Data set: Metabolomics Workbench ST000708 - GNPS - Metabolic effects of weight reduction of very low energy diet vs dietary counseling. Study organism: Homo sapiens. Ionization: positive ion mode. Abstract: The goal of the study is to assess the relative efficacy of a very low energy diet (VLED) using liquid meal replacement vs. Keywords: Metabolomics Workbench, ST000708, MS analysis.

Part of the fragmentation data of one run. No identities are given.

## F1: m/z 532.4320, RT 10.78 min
**Large [over 20%]** 143.0156; 329.2153; 515.3534; 515.4070
**Medium [5 to 20%]** 55.0226; 115.0205; 133.0847; 191.1068; 233.1829; 277.2137
**Small [up to 5%]** 57.0708; 88.9990; 89.0101; 89.0643; 121.0691; 165.0821; 321.2390; 403.2275; 403.2445; 471.3259

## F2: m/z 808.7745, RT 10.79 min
**Large [over 20%]** 509.4901; 535.5042; 537.5225; 563.5375; 808.7723
**Medium [5 to 20%]** 521.4670; 523.4697; 549.4857; 551.5084; 565.5580; 591.5641; 791.7473
**Small [up to 5%]** 85.0996; 313.2611; 319.1970; 320.1887; 549.5193; 551.4850; 563.5782; 748.5503; 748.5781; 748.6031

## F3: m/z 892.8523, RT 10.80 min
**Large [over 20%]** 577.5148; 579.5184; 591.5315; 592.5317; 593.5400; 619.5598
**Medium [5 to 20%]** 578.5142; 578.5358; 579.5507; 589.5182; 590.5175; 594.5475; 595.5445; 604.5348; 605.5380; 606.5479; 607.5626; 618.5474; 621.5676; 827.6514; 857.6967; 875.8110; 889.9632
**Small [up to 5%]** 575.3653; 603.5267; 617.5542; 857.7853

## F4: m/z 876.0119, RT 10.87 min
**Large [over 20%]** 575.5064; 576.5179; 577.5233; 578.5408; 601.5125; 602.5199; 858.7703
**Medium [5 to 20%]** 562.5256; 575.5402; 577.5573; 588.5297; 589.5526; 590.5514; 592.5353; 601.5438; 602.5579; 603.5337; 604.5322; 840.7488
**Small [up to 5%]** 59.0641; 574.4899; 589.5231; 590.5819; 593.5287; 603.5071; 616.5931; 617.5287; 618.5162

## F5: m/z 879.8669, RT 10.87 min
**Large [over 20%]** 577.5164; 578.5198; 579.5317; 580.5345; 605.5480; 606.5509
**Small [up to 5%]** 239.2362; 265.2516; 550.4875; 552.5022; 607.5658; 608.5638; 862.7899; 877.0079

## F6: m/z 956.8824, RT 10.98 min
**Large [over 20%]** 599.4993; 607.5635; 655.5626; 657.5775; 659.5946; 939.8333
**Medium [5 to 20%]** 315.2665; 579.5314; 601.5148; 605.5509; 627.5305; 633.5806; 661.6110; 683.5947; 871.7706; 921.8271
**Small [up to 5%]** 297.2557; 341.3049; 629.5500; 631.5616; 953.8120

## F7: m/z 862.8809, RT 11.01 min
**Large [over 20%]** 563.5374; 565.5532; 589.5527
**Medium [5 to 20%]** 575.5013; 577.5167; 591.5674; 603.5318; 845.7933
**Small [up to 5%]** 537.5220; 561.5214

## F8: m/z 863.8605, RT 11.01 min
**Large [over 20%]** 563.5370; 564.5409; 566.5565; 589.5530; 590.5568; 846.7966
**Medium [5 to 20%]** 565.5529; 576.5045; 577.5156; 578.5197; 592.5707; 604.5342
**Small [up to 5%]** 561.5233; 562.5245; 575.5013; 591.5688; 603.5331

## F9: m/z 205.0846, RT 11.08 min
**Large [over 20%]** 163.9686; 170.9736; 186.9919; 187.9852; 187.9970; 205.0876
**Medium [5 to 20%]** 63.9300; 145.0558
**Small [up to 5%]** 119.9850; 127.9546; 169.9675

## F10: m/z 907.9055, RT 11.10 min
**Large [over 20%]** 605.5485; 606.5521; 607.5638; 608.5671; 634.5835
**Medium [5 to 20%]** 577.5179; 578.5205; 633.5796
**Small [up to 5%]** 549.4877; 550.4906; 579.5318; 580.5353; 604.6218; 636.6000; 662.6146; 890.8212; 904.9550

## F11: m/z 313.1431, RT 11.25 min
**Large [over 20%]** 91.0550; 149.0203; 205.0855; 269.0514
**Medium [5 to 20%]** 105.0299; 121.0332; 187.0321; 269.0271; 295.2211
**Small [up to 5%]** 93.0355; 205.1109; 236.1606; 296.1895

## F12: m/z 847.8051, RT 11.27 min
**Large [over 20%]** 565.5518; 591.5687; 847.8071
**Medium [5 to 20%]** 550.4717; 550.5140; 563.5453; 574.4880; 575.4966; 576.4843; 577.5186; 577.5465; 579.5363; 593.5809
**Small [up to 5%]** 71.0889; 264.2370; 549.4896; 577.4969; 591.6074; 591.6320; 804.0093

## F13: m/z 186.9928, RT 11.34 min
**Large [over 20%]** 104.9918; 127.9583; 169.9657; 186.9917
**Medium [5 to 20%]** 145.0963

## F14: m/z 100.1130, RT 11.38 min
**Large [over 20%]** 55.0571; 83.0863; 100.1118
**Medium [5 to 20%]** 58.0684
**Small [up to 5%]** 53.0410; 59.0499; 70.0679

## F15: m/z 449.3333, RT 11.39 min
**Large [over 20%]** 59.0622
**Medium [5 to 20%]** 348.1177; 366.1971; 366.2214; 388.9468; 388.9899; 389.0725; 389.0929; 389.2196
**Small [up to 5%]** 98.9840; 102.1282; 169.0346; 266.9786; 354.9517; 372.1047; 432.8934

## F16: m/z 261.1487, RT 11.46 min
**Large [over 20%]** 98.9766; 139.9999; 160.0005
**Medium [5 to 20%]** 54.9914; 99.0031; 99.9779; 100.9683; 140.9628; 141.0044; 141.0431; 156.9855; 158.9953; 159.0322; 160.0354; 180.9821; 200.0579; 200.9313; 200.9985; 201.0233; 201.0519; 201.0629; 242.9761
**Small [up to 5%]** 82.9992; 140.0183; 181.1236; 201.0969; 220.0601; 244.2116

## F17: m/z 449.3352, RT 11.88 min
**Large [over 20%]** 59.0630; 449.3416
**Small [up to 5%]** 88.1111; 102.1278; 127.0852; 366.1893; 414.2934

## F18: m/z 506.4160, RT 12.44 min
**Large [over 20%]** 116.1437; 506.4187
**Medium [5 to 20%]** 88.1129
**Small [up to 5%]** 74.0997; 102.1274

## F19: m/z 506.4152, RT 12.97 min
**Large [over 20%]** 88.1138; 116.1432; 506.4200
**Small [up to 5%]** 74.1009; 102.1275; 102.1338

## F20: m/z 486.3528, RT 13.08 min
**Large [over 20%]** 88.1122; 486.3556
**Small [up to 5%]** 399.2601; 413.2584; 425.9911

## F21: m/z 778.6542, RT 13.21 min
**Large [over 20%]** 473.3275; 743.6198; 778.6550
**Medium [5 to 20%]** 221.0461; 461.2902; 725.6073; 761.6263
**Small [up to 5%]** 116.1448; 193.0163; 209.0083; 237.0407; 489.3130; 489.3330; 491.3423; 701.5814; 713.5723; 731.5759; 760.6362

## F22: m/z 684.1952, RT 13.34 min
**Large [over 20%]** 429.0881; 684.1984
**Medium [5 to 20%]** 341.0180; 355.0687
**Small [up to 5%]** 147.0644; 207.0323; 221.0835; 266.9940; 281.0513; 400.9836; 439.3872; 467.3965; 489.0565

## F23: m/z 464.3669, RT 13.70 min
**Large [over 20%]** 74.0982; 343.0157; 431.0815; 447.1125; 464.3728
**Medium [5 to 20%]** 88.1126; 341.0175
**Small [up to 5%]** 102.1279; 149.0259; 207.0338; 223.0644; 391.2804; 429.0796; 429.1006; 431.1075; 447.3478

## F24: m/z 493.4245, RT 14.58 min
**Large [over 20%]** 102.1275; 103.1314
**Medium [5 to 20%]** 364.1757; 476.2995
**Small [up to 5%]** 60.0834; 251.0449; 252.0497; 307.1126; 308.1110; 363.1705; 420.2336

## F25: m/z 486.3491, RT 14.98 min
**Large [over 20%]** 88.1129; 486.3530
**Small [up to 5%]** 59.0613; 399.2592; 469.3573

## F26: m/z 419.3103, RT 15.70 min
**Large [over 20%]** 149.0224; 419.3155
**Medium [5 to 20%]** 57.0714; 71.0867; 85.1021; 127.1483; 167.0332; 232.9726; 275.1627; 293.1748; 298.9491; 314.9732; 340.9446; 358.9522; 384.3159
**Small [up to 5%]** 88.1116; 254.9958; 256.9627; 256.9991; 298.9255; 314.9375; 336.2151; 338.9704; 340.9324; 358.9966; 359.0741; 363.1644; 402.3201

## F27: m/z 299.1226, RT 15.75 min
**Large [over 20%]** 130.9381; 187.0000; 243.0617; 299.1255
**Medium [5 to 20%]** 96.9507; 135.0035; 180.9776; 238.9355
**Small [up to 5%]** 57.0726; 80.9472; 88.1116; 112.9323; 128.9560; 140.9586; 153.0132; 216.9493; 238.9700; 239.0205; 255.0164; 281.2542

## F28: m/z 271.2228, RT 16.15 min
**Large [over 20%]** 127.9555; 169.9655; 210.9902
**Medium [5 to 20%]** 62.9841; 127.0852; 142.0863; 170.0877; 187.9718; 226.9901; 230.0241; 253.2199; 253.9641; 254.1427
**Small [up to 5%]** 88.1131; 95.0874; 98.9767; 128.0784; 128.9521; 133.1004; 144.9845; 187.1475; 211.0272; 211.1427; 217.1967; 228.0098; 229.1423; 235.2021; 254.1752

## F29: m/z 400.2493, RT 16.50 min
**Large [over 20%]** 88.1131; 339.9709; 400.2469
**Medium [5 to 20%]** 219.9227; 256.9634; 271.1576; 338.9627; 383.2793
**Small [up to 5%]** 102.1277; 121.0635; 220.9161; 227.0257; 235.9436; 257.9615; 279.8788; 279.9233; 279.9409; 338.9794; 339.9350; 382.3113

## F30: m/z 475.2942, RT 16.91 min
**Large [over 20%]** 251.0443; 307.1071; 363.1724; 419.2342; 475.2955
**Medium [5 to 20%]** 256.9681; 295.1935; 414.9541; 415.1435; 415.2740
**Small [up to 5%]** 149.0642; 353.1363; 355.2121; 363.2050; 387.0366; 387.0543

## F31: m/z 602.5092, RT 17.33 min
**Large [over 20%]** 88.1126; 602.5172
**Medium [5 to 20%]** 212.1169
**Small [up to 5%]** 212.1293; 441.3815; 525.2067; 537.2494

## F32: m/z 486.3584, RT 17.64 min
**Large [over 20%]** 88.1130; 486.3517
**Small [up to 5%]** 365.9875

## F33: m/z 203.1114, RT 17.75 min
**Large [over 20%]** 82.9989; 101.0094; 143.0547; 203.1113
**Medium [5 to 20%]** 101.9505; 102.0922; 111.0048; 143.0183; 161.9669
**Small [up to 5%]** 60.0448; 71.9502; 98.9774; 102.1281; 102.9561; 142.9753; 143.0343; 161.0600; 161.0954; 162.0081; 186.1193

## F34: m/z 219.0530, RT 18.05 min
**Large [over 20%]** 98.9757; 159.0320
**Medium [5 to 20%]** 54.9886; 158.9956
**Small [up to 5%]** 71.9537; 200.9708; 203.1437; 219.0533

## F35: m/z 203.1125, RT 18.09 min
**Large [over 20%]** 82.9989; 101.0086; 143.0552; 203.1128
**Medium [5 to 20%]** 111.0055; 143.0199
**Small [up to 5%]** 54.9915; 84.9952; 98.9705; 101.9514; 101.9636; 101.9792; 102.0937; 142.9300; 142.9760; 143.0058; 143.0787; 161.0552; 161.0939; 161.9626; 162.0106; 162.0293; 185.0441

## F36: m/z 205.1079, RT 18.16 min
**Large [over 20%]** 84.9965; 103.0061; 145.0132; 145.0517
**Medium [5 to 20%]** 82.9960; 83.9962; 118.0887; 149.0244; 170.0868
**Small [up to 5%]** 58.9785; 103.9693; 128.9561; 145.0273; 170.9627; 187.1171; 187.9985

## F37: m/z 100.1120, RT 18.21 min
**Large [over 20%]** 55.0568; 83.0871; 100.1145
**Medium [5 to 20%]** 58.0663
**Small [up to 5%]** 53.0404

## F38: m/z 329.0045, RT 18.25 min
**Large [over 20%]** 98.9843; 174.9884; 176.9864; 251.0010; 253.0006; 329.0068
**Medium [5 to 20%]** 174.9969
**Small [up to 5%]** 80.9725; 102.1276

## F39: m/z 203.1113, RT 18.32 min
**Large [over 20%]** 82.9984; 101.0084; 143.0556; 203.1105
**Medium [5 to 20%]** 101.9491; 101.9694; 120.9385; 128.0512; 142.9760; 143.0201; 161.0608; 161.0964; 168.1045
**Small [up to 5%]** 61.9291; 98.9733; 102.0894; 102.9666; 111.0041; 115.0554; 123.0821; 125.0425; 143.0036; 144.9623; 185.0415

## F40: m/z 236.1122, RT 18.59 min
**Large [over 20%]** 159.0643; 236.1091
**Medium [5 to 20%]** 74.9295; 98.9750; 180.1139; 194.1262; 217.9480
**Small [up to 5%]** 57.0723; 79.0563; 83.0524; 99.0438; 113.0561; 117.0539; 125.0754; 152.0432; 152.0788; 153.0660; 158.0147; 176.0132; 179.1022; 194.0933; 194.1179; 194.1543; 218.1491; 218.1689; 219.0454; 219.1106; 219.1644

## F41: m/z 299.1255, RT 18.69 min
**Large [over 20%]** 130.9369; 186.9993; 243.0644; 299.1262
**Medium [5 to 20%]** 96.9500; 98.9747; 152.9134; 153.0156; 159.0306; 180.9776; 210.8681; 216.9618; 240.9794
**Small [up to 5%]** 57.0760; 57.0856; 59.0652; 78.9486; 112.9179; 112.9299; 132.8859; 187.0209; 196.9276; 216.9486; 236.9343; 239.0224; 254.8768; 257.9550

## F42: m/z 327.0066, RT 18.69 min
**Large [over 20%]** 98.9839; 174.9917; 250.9981; 327.0109
**Medium [5 to 20%]** 80.9744; 152.0614; 153.0668; 175.0108; 215.0223; 228.0969; 233.0320; 251.0433; 266.9956
**Small [up to 5%]** 151.0522; 168.0574; 168.0803; 206.8488; 250.2081; 251.0236

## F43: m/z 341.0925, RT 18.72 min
**Large [over 20%]** 341.0933
**Medium [5 to 20%]** 165.0722; 194.9257; 220.9432; 229.0424; 236.9384; 280.9251; 296.8615; 296.9585
**Small [up to 5%]** 91.0537; 114.9112; 152.0625; 160.9926; 174.9384; 174.9770; 176.9613; 194.8692; 210.8761; 214.9565; 218.9686; 236.9796; 252.8695; 254.8734; 278.9476; 280.9064; 280.9743; 294.8876; 296.9784

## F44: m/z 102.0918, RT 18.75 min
**Large [over 20%]** 60.0473; 102.0929
**Medium [5 to 20%]** 60.0837
**Small [up to 5%]** 58.0673; 59.8987

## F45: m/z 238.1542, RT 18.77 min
**Large [over 20%]** 84.0807; 98.9759; 99.9809; 112.0519; 137.0373; 196.1117; 196.1343; 221.1531
**Medium [5 to 20%]** 88.1169; 98.9712; 136.0371; 160.0422; 196.1591; 221.1237

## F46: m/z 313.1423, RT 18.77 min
**Large [over 20%]** 91.0548; 149.0226; 205.0833; 313.1400
**Medium [5 to 20%]** 271.9339
**Small [up to 5%]** 154.9306; 270.9134; 271.1318; 296.1927

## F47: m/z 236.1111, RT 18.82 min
**Large [over 20%]** 159.0639; 236.1121
**Medium [5 to 20%]** 98.9761; 113.0597; 158.0112; 180.1099; 194.0945; 194.1289; 219.0897
**Small [up to 5%]** 57.0346; 57.0711; 74.9321; 111.9157; 124.0888; 134.9882; 152.0461; 152.0789; 153.0620; 157.9091; 179.1046; 180.1307; 219.1094; 219.1256
